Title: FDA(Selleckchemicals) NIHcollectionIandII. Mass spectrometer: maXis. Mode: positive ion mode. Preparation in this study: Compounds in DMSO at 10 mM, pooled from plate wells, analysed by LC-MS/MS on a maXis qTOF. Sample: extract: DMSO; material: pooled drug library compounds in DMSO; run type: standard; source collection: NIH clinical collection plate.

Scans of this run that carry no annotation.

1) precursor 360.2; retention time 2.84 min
134.1/2%; 158.1/2%; 166.1/3%; 167.1/5%; 173.1/2%; 174.1/2%; 175.1/2%; 181.1/3%; 195.1/5%; 204.1/2%; 211.1/2%; 224.1/2%; 227.1/3%; 241.1/5%; 258.1/2%; 259.1/3%; 262.4/2%; 267.1/5%; 269.4/2%; 270.1/7%; 282.1/4%; 284.1/2%; 284.2/2%; 298.2/2%; 301.9/2%; 302.0/2%; 303.8/2%; 323.5/3%; 324.2/21%; 325.2/11%; 332.6/2%; 342.2/47%; 343.2/10%; 344.2/2%; 358.2/2%; 360.2/100%

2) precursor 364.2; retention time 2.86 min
75.3/4%; 92.4/4%; 133.1/4%; 186.4/4%; 210.1/4%; 225.1/5%; 253.2/4%; 256.2/4%; 271.1/7%; 275.1/4%; 283.5/5%; 325.2/4%; 325.2/4%; 325.5/5%; 325.6/4%; 330.9/4%; 337.1/4%; 343.2/5%; 347.0/5%; 347.2/4%; 349.0/4%; 349.9/5%; 361.2/6%; 362.2/11%; 362.2/3%; 364.0/5%; 364.2/100%

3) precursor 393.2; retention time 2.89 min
214.9/9%; 215.0/7%; 220.9/9%; 234.0/8%; 286.9/9%; 290.1/9%; 310.0/8%; 313.9/8%; 317.1/7%; 322.1/8%; 323.0/11%; 329.2/6%; 331.0/8%; 348.1/8%; 352.1/8%; 369.5/8%; 375.2/8%; 391.2/7%; 393.2/10%; 393.2/100%; 393.3/6%; 393.4/5%

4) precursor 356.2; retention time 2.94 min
81.9/7%; 110.1/6%; 124.6/7%; 156.0/8%; 161.1/6%; 172.9/7%; 175.1/12%; 181.1/8%; 185.1/7%; 185.2/6%; 212.1/11%; 215.1/6%; 226.1/10%; 228.9/7%; 229.1/6%; 239.1/8%; 240.1/6%; 242.1/12%; 249.0/7%; 254.1/7%; 269.1/6%; 272.0/7%; 281.1/19%; 282.1/6%; 284.1/27%; 291.0/7%; 308.2/6%; 316.0/6%; 319.1/6%; 331.2/8%; 335.0/6%; 337.0/7%; 338.2/22%; 339.2/9%; 353.3/6%; 356.2/100%

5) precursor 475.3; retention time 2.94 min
141.6/4%; 186.8/4%; 205.1/4%; 213.1/3%; 215.1/3%; 219.1/7%; 229.1/4%; 231.1/5%; 232.1/4%; 232.1/5%; 233.1/5%; 234.1/4%; 235.1/7%; 244.1/3%; 245.1/4%; 247.1/6%; 248.1/5%; 249.1/4%; 259.1/6%; 260.1/4%; 261.1/13%; 262.1/6%; 274.1/6%; 275.1/5%; 276.1/4%; 289.1/14%; 300.1/3%; 300.1/5%; 315.1/3%; 332.2/19%; 333.1/5%; 375.9/3%; 376.2/100%; 377.2/29%; 398.1/4%; 475.3/7%

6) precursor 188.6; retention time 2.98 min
45.0/2%; 122.0/2%; 128.9/2%; 129.0/2%; 133.1/2%; 144.9/2%; 146.1/2%; 148.0/3%; 155.0/2%; 157.6/2%; 159.0/2%; 163.9/2%; 164.1/2%; 164.6/2%; 166.0/2%; 167.0/2%; 167.0/3%; 170.7/2%; 175.5/2%; 177.0/2%; 179.0/2%; 179.6/47%; 180.1/4%; 180.6/4%; 188.6/100%

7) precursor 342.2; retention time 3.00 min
148.1/9%; 153.9/9%; 154.1/9%; 169.0/10%; 194.1/8%; 195.1/17%; 196.1/8%; 202.1/10%; 207.9/8%; 228.1/9%; 235.1/9%; 239.1/27%; 240.1/5%; 254.2/11%; 265.2/8%; 267.1/9%; 271.1/7%; 299.0/9%; 304.4/12%; 321.1/7%; 323.2/9%; 324.2/23%; 325.2/6%; 327.3/8%; 330.7/12%; 339.7/10%; 339.9/10%; 340.2/6%; 342.1/10%; 342.2/100%

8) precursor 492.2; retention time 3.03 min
76.8/3%; 98.1/4%; 101.1/18%; 105.6/3%; 157.1/3%; 201.0/3%; 213.0/5%; 237.0/3%; 244.0/3%; 245.0/3%; 254.1/3%; 261.0/6%; 263.0/3%; 280.9/2%; 285.0/3%; 304.0/10%; 305.0/5%; 339.4/2%; 369.2/3%; 414.4/3%; 425.9/2%; 430.0/3%; 448.1/3%; 460.0/2%; 469.0/4%; 470.8/3%; 473.8/3%; 473.9/3%; 474.2/100%; 475.2/19%; 476.2/12%; 477.2/4%; 477.9/3%; 480.4/3%; 492.0/2%; 492.2/34%

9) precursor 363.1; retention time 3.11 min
133.0/6%; 135.1/7%; 170.8/5%; 173.0/6%; 185.0/5%; 199.7/6%; 203.1/5%; 210.0/5%; 223.1/4%; 225.1/5%; 226.6/5%; 227.0/5%; 231.1/5%; 249.1/9%; 251.1/4%; 261.0/7%; 265.1/6%; 275.1/7%; 276.1/6%; 277.1/7%; 293.1/5%; 303.1/10%; 304.1/7%; 306.1/54%; 306.5/6%; 307.1/11%; 320.1/4%; 320.9/5%; 321.1/100%; 321.6/5%; 322.1/37%; 333.0/7%; 334.1/4%; 346.1/4%; 363.1/98%; 363.2/7%

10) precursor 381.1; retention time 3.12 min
65.6/4%; 72.7/4%; 74.5/4%; 107.0/7%; 121.1/5%; 135.0/4%; 145.1/4%; 199.1/5%; 203.0/4%; 204.1/4%; 214.6/4%; 222.5/5%; 237.2/4%; 247.1/4%; 260.0/4%; 265.1/4%; 275.1/4%; 276.9/5%; 279.1/5%; 289.3/5%; 291.1/5%; 293.1/4%; 294.1/4%; 303.1/5%; 306.1/79%; 307.1/9%; 313.1/4%; 321.1/100%; 322.1/29%; 323.1/14%; 324.1/5%; 348.1/8%; 363.1/25%; 365.1/6%; 378.2/4%; 381.1/6%

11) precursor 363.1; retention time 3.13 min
55.8/3%; 121.1/3%; 131.0/3%; 135.0/4%; 141.2/3%; 151.8/3%; 163.0/3%; 175.0/3%; 201.0/3%; 218.1/4%; 221.1/3%; 237.1/5%; 247.1/3%; 248.1/3%; 259.1/3%; 265.1/4%; 273.1/4%; 275.1/3%; 278.1/5%; 290.1/4%; 291.1/3%; 293.1/5%; 294.1/3%; 306.0/4%; 306.1/63%; 307.1/13%; 308.1/4%; 317.1/3%; 321.1/100%; 322.1/21%; 323.1/5%; 330.1/3%; 332.1/5%; 335.1/6%; 346.0/3%; 363.1/73%

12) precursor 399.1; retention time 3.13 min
57.3/7%; 112.2/5%; 135.0/5%; 146.9/6%; 161.1/6%; 165.1/6%; 183.7/5%; 185.0/6%; 224.9/8%; 265.1/6%; 290.4/5%; 293.1/9%; 303.1/6%; 306.1/10%; 307.1/6%; 321.1/100%; 322.1/27%; 323.1/9%; 324.2/5%; 349.1/5%; 363.1/16%; 364.1/9%; 365.1/9%; 379.2/5%; 396.2/4%; 397.2/9%

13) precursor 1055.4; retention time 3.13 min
52.0/3%; 130.1/5%; 142.1/3%; 148.1/3%; 156.1/8%; 157.1/5%; 259.2/7%; 305.0/3%; 321.1/100%; 322.1/31%; 323.1/7%; 330.5/3%; 342.3/3%; 361.3/3%; 363.1/52%; 364.1/25%; 376.0/3%; 381.1/31%; 382.1/12%; 386.1/3%; 399.1/17%; 400.1/8%; 528.2/30%; 529.2/13%; 530.2/6%; 554.2/6%; 578.7/3%; 657.3/17%; 658.3/8%; 659.3/6%; 660.3/3%; 698.1/3%; 926.3/8%; 927.3/3%; 928.3/4%; 1055.4/11%

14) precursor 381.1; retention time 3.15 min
121.1/5%; 125.0/6%; 135.0/6%; 145.0/8%; 171.0/6%; 196.9/6%; 220.9/5%; 222.2/5%; 238.6/6%; 265.1/5%; 273.5/5%; 274.2/6%; 283.0/5%; 293.1/11%; 296.1/7%; 303.1/7%; 303.5/5%; 306.1/22%; 307.1/15%; 310.8/5%; 311.1/6%; 316.5/7%; 319.2/5%; 320.7/6%; 321.1/100%; 322.1/21%; 323.1/7%; 323.9/5%; 327.6/5%; 333.2/5%; 363.1/24%; 364.1/8%; 379.1/5%; 379.2/6%; 379.3/7%; 381.3/6%

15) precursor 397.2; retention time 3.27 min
164.1/2%; 195.0/2%; 265.2/2%; 270.1/2%; 295.2/2%; 303.1/1%; 304.1/2%; 329.0/2%; 374.5/2%; 397.2/100%; 397.3/2%; 397.4/3%

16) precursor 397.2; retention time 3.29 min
155.0/4%; 297.9/7%; 353.5/5%; 367.1/4%; 397.1/4%; 397.2/100%; 397.3/5%

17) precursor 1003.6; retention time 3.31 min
397.2/10%; 400.0/9%; 484.3/17%; 502.3/100%; 503.2/6%; 503.3/26%; 504.3/7%; 546.3/11%; 547.2/4%; 687.2/6%; 742.2/7%; 792.1/6%

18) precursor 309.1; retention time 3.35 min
53.2/8%; 106.6/8%; 115.5/8%; 117.1/7%; 118.2/8%; 139.0/7%; 148.1/100%; 149.1/19%; 164.2/7%; 165.1/9%; 165.2/9%; 167.1/9%; 167.9/7%; 180.1/7%; 189.4/7%; 193.0/7%; 193.0/7%; 207.1/7%; 234.7/9%; 237.5/7%; 277.0/13%; 281.5/7%; 307.2/7%; 309.1/11%; 309.2/9%

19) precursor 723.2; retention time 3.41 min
74.1/4%; 74.4/4%; 75.5/3%; 80.9/4%; 155.7/4%; 182.0/31%; 183.0/3%; 202.1/4%; 214.0/37%; 215.1/8%; 235.0/5%; 263.0/4%; 269.1/4%; 275.0/4%; 287.0/3%; 288.2/3%; 295.1/4%; 301.1/3%; 345.1/3%; 346.1/3%; 370.1/4%; 370.6/3%; 372.9/3%; 373.1/100%; 374.1/25%; 375.1/6%; 391.9/4%; 449.6/4%; 450.1/3%; 465.6/4%

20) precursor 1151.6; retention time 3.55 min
399.2/100%; 400.2/19%; 401.2/3%; 417.2/16%; 418.2/3%; 775.4/42%; 776.4/20%; 777.4/6%

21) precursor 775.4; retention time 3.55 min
379.2/7%; 399.2/100%; 400.2/29%; 401.2/4%; 417.2/15%; 418.2/4%; 775.4/24%

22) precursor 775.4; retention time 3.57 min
177.9/5%; 379.2/7%; 380.2/7%; 386.0/4%; 386.4/4%; 398.5/6%; 399.0/4%; 399.2/100%; 400.0/4%; 400.2/31%; 401.2/4%; 402.2/5%; 403.3/4%; 417.2/24%; 418.2/7%; 440.2/3%; 503.5/4%; 775.4/28%

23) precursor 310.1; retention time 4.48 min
93.8/6%; 154.0/6%; 165.2/7%; 166.2/8%; 209.1/6%; 228.1/7%; 232.0/7%; 235.1/5%; 263.6/7%; 266.0/6%; 266.2/100%; 267.2/21%; 268.2/5%; 270.3/7%; 284.2/6%; 310.1/10%

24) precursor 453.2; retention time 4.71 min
135.0/5%; 252.9/5%; 327.9/6%; 339.3/5%; 383.0/5%; 385.1/5%; 392.8/5%; 407.1/6%; 413.3/4%; 453.2/100%

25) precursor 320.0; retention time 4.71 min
62.1/12%; 183.0/14%; 184.0/7%; 184.5/9%; 201.0/8%; 211.0/38%; 212.0/16%; 213.0/7%; 227.0/12%; 228.0/7%; 245.0/8%; 275.0/7%; 318.2/12%; 320.0/100%

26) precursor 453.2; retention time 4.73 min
135.1/5%; 136.1/3%; 149.1/3%; 169.0/3%; 236.8/4%; 311.8/3%; 323.9/3%; 338.9/3%; 339.2/3%; 342.0/3%; 343.0/3%; 363.6/3%; 388.0/4%; 453.2/100%; 453.3/3%

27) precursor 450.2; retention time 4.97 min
99.1/5%; 105.1/5%; 112.1/4%; 118.0/4%; 147.1/3%; 151.1/4%; 151.1/4%; 151.7/4%; 153.1/4%; 153.1/5%; 155.1/6%; 155.1/4%; 163.1/4%; 207.1/5%; 247.1/4%; 318.2/4%; 333.2/3%; 353.9/3%; 359.9/4%; 370.1/4%; 377.7/5%; 386.2/4%; 407.2/8%; 407.7/5%; 408.2/5%; 420.2/4%; 420.7/4%; 433.7/5%; 434.2/18%; 434.7/5%; 435.2/3%; 445.1/3%; 447.2/4%; 448.6/5%; 450.2/100%

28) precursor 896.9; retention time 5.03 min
63.9/38%; 295.1/41%; 372.2/31%; 432.2/41%; 479.8/34%; 573.2/40%; 627.3/30%; 700.9/33%; 709.7/34%; 713.3/29%; 730.3/58%; 731.3/23%; 737.2/36%; 745.3/68%; 757.8/36%; 771.2/43%; 807.4/45%; 809.4/34%; 839.4/26%; 839.5/32%; 846.4/37%; 867.4/100%; 867.9/36%; 868.4/85%; 869.4/27%; 870.5/29%

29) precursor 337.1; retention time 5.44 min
65.2/5%; 108.0/6%; 159.0/7%; 243.8/6%; 263.2/5%; 276.3/5%; 305.0/8%; 307.9/6%; 308.9/5%; 313.2/5%; 315.5/5%; 316.9/5%; 335.2/7%; 337.1/100%; 337.3/5%

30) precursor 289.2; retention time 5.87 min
125.0/6%; 171.0/7%; 177.0/14%; 189.0/7%; 189.4/7%; 201.0/8%; 214.0/7%; 220.9/5%; 233.1/25%; 234.1/12%; 247.0/6%; 251.1/8%; 251.2/6%; 271.2/6%; 279.7/6%; 289.2/100%; 289.3/7%
